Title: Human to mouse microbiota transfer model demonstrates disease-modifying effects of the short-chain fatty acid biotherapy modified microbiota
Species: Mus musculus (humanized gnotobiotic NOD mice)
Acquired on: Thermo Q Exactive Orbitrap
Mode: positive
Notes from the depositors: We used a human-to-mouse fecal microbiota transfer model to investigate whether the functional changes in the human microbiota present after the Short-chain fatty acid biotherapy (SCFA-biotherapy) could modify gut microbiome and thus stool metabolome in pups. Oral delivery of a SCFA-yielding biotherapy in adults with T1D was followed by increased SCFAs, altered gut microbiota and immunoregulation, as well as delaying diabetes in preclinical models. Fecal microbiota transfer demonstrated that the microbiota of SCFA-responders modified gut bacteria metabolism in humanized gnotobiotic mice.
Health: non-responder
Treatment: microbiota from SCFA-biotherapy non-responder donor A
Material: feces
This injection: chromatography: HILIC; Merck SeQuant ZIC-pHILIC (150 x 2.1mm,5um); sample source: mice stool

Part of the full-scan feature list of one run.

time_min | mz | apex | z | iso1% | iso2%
14.45 | 157.0500 | 1.4e6 | - | - | -
14.45 | 222.1343 | 1.2e6 | - | - | -
14.45 | 365.1058 | 1.2e6 | - | - | -
14.46 | 256.0934 | 5.8e6 | - | - | -
14.46 | 329.1708 | 3.9e6 | 1 | 26 | -
14.48 | 159.0768 | 3.5e6 | - | - | -
14.48 | 324.1562 | 1.8e6 | - | - | -
14.48 | 323.1453 | 1.6e6 | - | - | -
14.48 | 197.0428 | 1.5e6 | - | - | -
14.48 | 373.1721 | 1.4e6 | - | - | -
14.48 | 468.1348 | 1.4e6 | - | - | -
14.49 | 355.1858 | 2.2e6 | - | - | -
14.49 | 420.1627 | 1.7e6 | - | - | -
14.49 | 161.0924 | 1.7e6 | - | - | -
14.51 | 356.1818 | 4.6e6 | 1 | 13 | -
14.51 | 266.0965 | 2.5e6 | - | - | -
14.51 | 262.0925 | 2.1e6 | - | - | -
14.51 | 111.0443 | 1.2e6 | - | - | -
14.52 | 236.1862 | 4.8e6 | - | - | -
14.52 | 399.1759 | 1.8e6 | - | - | -
14.54 | 125.0762 | 4.0e6 | - | - | -
14.54 | 322.1394 | 2.2e6 | - | - | -
14.54 | 429.1995 | 2.1e6 | - | - | -
14.54 | 289.1393 | 2.0e6 | - | - | -
14.54 | 244.0932 | 1.5e6 | - | - | -
14.54 | 121.0691 | 1.5e6 | - | - | -
14.54 | 251.1122 | 1.2e6 | - | - | -
14.55 | 110.0714 | 2.8e6 | - | - | -
14.57 | 253.1190 | 6.2e6 | 1 | 23 | -
14.57 | 293.1712 | 1.2e6 | - | - | -
14.58 | 421.1455 | 2.2e6 | - | - | -
14.58 | 250.0926 | 2.1e6 | - | - | -
14.58 | 165.0885 | 1.7e6 | - | - | -
14.60 | 280.1035 | 1.7e6 | - | - | -
14.60 | 314.1093 | 1.2e6 | - | - | -
14.60 | 448.1954 | 1.2e6 | - | - | -
14.61 | 228.0983 | 3.2e6 | - | - | -
14.61 | 317.1939 | 1.7e6 | - | - | -
14.61 | 203.6134 | 1.2e6 | - | - | -
14.63 | 303.1191 | 2.0e6 | - | - | -
14.64 | 178.1080 | 5.2e6 | - | - | -
14.64 | 208.0723 | 5.1e6 | - | - | -
14.64 | 315.1544 | 4.0e6 | - | - | -
14.64 | 272.1122 | 3.0e6 | - | - | -
14.64 | 385.1246 | 1.2e6 | - | - | -
14.64 | 435.1987 | 1.2e6 | - | - | -
14.66 | 292.1393 | 5.3e6 | - | - | -
14.66 | 298.1766 | 4.2e6 | - | - | -
14.66 | 218.1140 | 3.8e6 | - | - | -
14.66 | 216.0983 | 3.3e6 | - | - | -
14.66 | 364.1878 | 1.7e6 | - | - | -
14.66 | 343.1989 | 1.6e6 | - | - | -
14.66 | 406.1944 | 1.3e6 | - | - | -
14.66 | 430.1963 | 1.1e6 | - | - | -
14.68 | 427.1830 | 4.2e6 | - | - | -
14.68 | 317.1469 | 3.3e6 | - | - | -
14.68 | 257.1133 | 1.7e6 | - | - | -
14.68 | 398.1927 | 1.6e6 | - | - | -
14.68 | 344.1546 | 1.2e6 | - | - | -
14.69 | 203.1032 | 4.5e6 | - | - | -
14.69 | 319.1981 | 3.8e6 | 1 | 18 | -
14.69 | 202.0716 | 3.1e6 | - | - | -
14.69 | 300.1447 | 1.6e6 | - | - | -
14.69 | 431.1684 | 1.5e6 | - | - | -
14.69 | 396.1872 | 1.3e6 | - | - | -
14.71 | 164.0922 | 2.3e6 | - | - | -
14.71 | 246.1452 | 2.2e6 | - | - | -
14.71 | 194.1029 | 1.7e6 | - | - | -
14.72 | 373.1598 | 5.0e6 | 1 | 31 | -
14.72 | 453.2093 | 2.4e6 | - | - | -
14.72 | 344.1980 | 2.0e6 | - | - | -
14.72 | 355.1496 | 1.2e6 | - | - | -
14.74 | 324.1296 | 4.5e6 | 1 | 17 | -
14.74 | 257.1502 | 1.2e6 | - | - | -
14.75 | 145.0975 | 3.8e6 | - | - | -
14.75 | 229.1192 | 3.4e6 | - | - | -
14.75 | 219.1345 | 2.5e6 | - | - | -
14.77 | 318.1305 | 4.4e6 | 1 | 15 | -
14.77 | 218.0665 | 3.1e6 | - | - | -
14.77 | 196.0821 | 1.4e6 | - | - | -
14.77 | 385.1727 | 1.2e6 | - | - | -
14.78 | 314.1360 | 2.5e6 | - | - | -
14.78 | 282.1569 | 2.0e6 | - | - | -
14.78 | 529.2628 | 1.5e6 | - | - | -
14.80 | 267.0981 | 1.6e6 | - | - | -
14.81 | 258.1451 | 2.0e6 | - | - | -
14.81 | 254.1505 | 1.5e6 | - | - | -
14.81 | 319.1500 | 1.4e6 | - | - | -
14.81 | 215.1143 | 1.3e6 | - | - | -
14.81 | 354.1668 | 1.2e6 | - | - | -
14.81 | 430.1917 | 1.1e6 | - | - | -
14.83 | 323.1606 | 1.2e6 | - | - | -
14.84 | 331.1982 | 3.6e6 | 1 | 26 | -
14.84 | 94.0622 | 3.1e6 | - | - | -
14.84 | 337.1606 | 2.9e6 | - | - | -
14.84 | 148.0484 | 2.4e6 | - | - | -
14.84 | 204.1236 | 2.2e6 | - | - | -
14.84 | 400.2096 | 1.9e6 | - | - | -
14.84 | 148.0705 | 1.7e6 | - | - | -
14.86 | 331.1260 | 6.3e6 | - | - | -
14.86 | 259.1404 | 4.5e6 | - | - | -
14.86 | 170.0433 | 2.2e6 | - | - | -
14.86 | 150.0764 | 2.0e6 | - | - | -
14.87 | 410.1663 | 6.2e6 | 1 | 21 | -
14.87 | 324.1559 | 2.6e6 | - | - | -
14.87 | 310.1138 | 2.1e6 | - | - | -
14.87 | 586.2844 | 1.6e6 | - | - | -
14.87 | 360.1677 | 1.3e6 | - | - | -
14.87 | 149.0581 | 1.3e6 | - | - | -
14.87 | 211.1082 | 1.3e6 | - | - | -
14.89 | 102.0550 | 5.4e6 | - | - | -
14.89 | 154.0746 | 3.8e6 | - | - | -
14.89 | 367.2229 | 3.5e6 | 1 | 25 | -
14.89 | 361.1734 | 2.6e6 | - | - | -
14.89 | 316.1873 | 2.2e6 | 1 | 21 | -
14.90 | 290.1358 | 6.3e6 | 1 | 19 | -
14.90 | 280.1398 | 3.2e6 | - | - | -
14.90 | 349.2125 | 2.0e6 | - | - | -
14.90 | 380.1559 | 1.8e6 | - | - | -
14.90 | 132.1022 | 1.5e6 | - | - | -
14.90 | 419.2045 | 1.5e6 | 1 | 43 | -
14.92 | 306.1181 | 4.2e6 | - | - | -
14.92 | 232.1297 | 3.3e6 | - | - | -
14.92 | 432.2103 | 1.7e6 | - | - | -
14.92 | 186.0880 | 1.6e6 | - | - | -
14.93 | 308.0647 | 5.1e6 | 1 | 18 | -
14.93 | 358.2092 | 2.9e6 | - | - | -
14.93 | 292.0854 | 1.3e6 | - | - | -
14.93 | 460.2405 | 1.2e6 | - | - | -
14.95 | 289.1876 | 6.0e6 | 1 | 16 | -
14.95 | 112.0507 | 3.2e6 | - | - | -
14.95 | 226.0827 | 2.4e6 | - | - | -
14.95 | 274.1604 | 1.8e6 | - | - | -
14.95 | 340.1876 | 1.2e6 | - | - | -
14.96 | 432.2464 | 2.3e6 | - | - | -
14.96 | 435.2142 | 1.3e6 | - | - | -
14.96 | 285.1221 | 1.2e6 | - | - | -
14.98 | 268.1040 | 3.1e6 | - | - | -
14.98 | 351.1761 | 2.7e6 | - | - | -
14.98 | 391.1834 | 2.1e6 | - | - | -
14.98 | 201.0876 | 1.7e6 | - | - | -
14.99 | 160.1084 | 5.1e6 | - | - | -
14.99 | 190.1192 | 3.7e6 | - | - | -
14.99 | 288.1564 | 2.2e6 | - | - | -
14.99 | 466.2304 | 2.0e6 | - | - | -
14.99 | 283.1291 | 2.0e6 | - | - | -
14.99 | 172.1085 | 1.5e6 | - | - | -
15.01 | 375.1888 | 2.6e6 | - | - | -
15.01 | 369.2134 | 2.2e6 | - | - | -
15.01 | 114.0552 | 1.7e6 | - | - | -
15.01 | 169.0590 | 1.4e6 | - | - | -
15.03 | 244.1661 | 4.4e6 | - | - | -
15.03 | 264.0484 | 2.3e6 | - | - | -
15.03 | 393.1869 | 2.0e6 | - | - | -
15.04 | 282.1075 | 4.5e6 | 1 | 14 | -
15.04 | 434.2139 | 4.4e6 | - | - | -
15.04 | 272.1724 | 3.0e6 | - | - | -
15.04 | 136.0641 | 2.9e6 | - | - | -
15.04 | 176.0559 | 2.7e6 | - | - | -
15.04 | 142.0502 | 2.3e6 | - | - | -
15.04 | 332.1826 | 1.7e6 | - | - | -
15.04 | 346.1349 | 1.2e6 | - | - | -
15.06 | 373.1733 | 3.0e6 | - | - | -
15.06 | 316.1635 | 2.4e6 | - | - | -
15.06 | 315.1676 | 1.7e6 | - | - | -
15.06 | 302.1464 | 1.5e6 | - | - | -
15.06 | 330.1393 | 1.4e6 | - | - | -
15.06 | 228.0519 | 1.4e6 | - | - | -
15.06 | 343.2094 | 1.3e6 | - | - | -
15.07 | 346.2092 | 2.5e6 | - | - | -
15.07 | 348.1283 | 1.8e6 | - | - | -
15.07 | 257.1233 | 1.2e6 | - | - | -
15.09 | 403.1833 | 2.0e6 | - | - | -
15.09 | 280.0222 | 1.3e6 | - | - | -
15.09 | 333.1881 | 1.2e6 | - | - | -
15.10 | 334.1609 | 2.9e6 | - | - | -
15.12 | 285.1446 | 3.3e6 | - | - | -
15.12 | 292.1395 | 3.0e6 | - | - | -
15.12 | 288.1201 | 2.9e6 | - | - | -
15.12 | 242.0664 | 2.2e6 | - | - | -
15.12 | 359.1817 | 2.0e6 | 1 | 29 | -
15.12 | 416.2148 | 2.0e6 | - | - | -
15.12 | 136.5898 | 1.8e6 | - | - | -
15.12 | 384.1502 | 1.5e6 | - | - | -
15.12 | 345.1801 | 1.2e6 | - | - | -
15.13 | 262.1404 | 3.6e6 | 1 | 17 | -
15.13 | 311.1605 | 2.3e6 | - | - | -
15.13 | 243.1093 | 2.3e6 | - | - | -
15.13 | 293.1347 | 1.9e6 | - | - | -
15.13 | 458.2660 | 1.8e6 | - | - | -
15.13 | 502.2519 | 1.8e6 | - | - | -
15.13 | 286.1286 | 1.8e6 | - | - | -
15.13 | 359.1571 | 1.4e6 | - | - | -
15.15 | 342.1255 | 4.9e6 | 1 | 20 | -
15.15 | 249.1085 | 2.7e6 | - | - | -
15.15 | 303.1790 | 2.6e6 | - | - | -
15.15 | 398.2063 | 1.7e6 | - | - | -
15.15 | 533.2911 | 1.2e6 | - | - | -
15.16 | 250.0824 | 2.0e6 | - | - | -
15.16 | 315.2032 | 1.8e6 | - | - | -
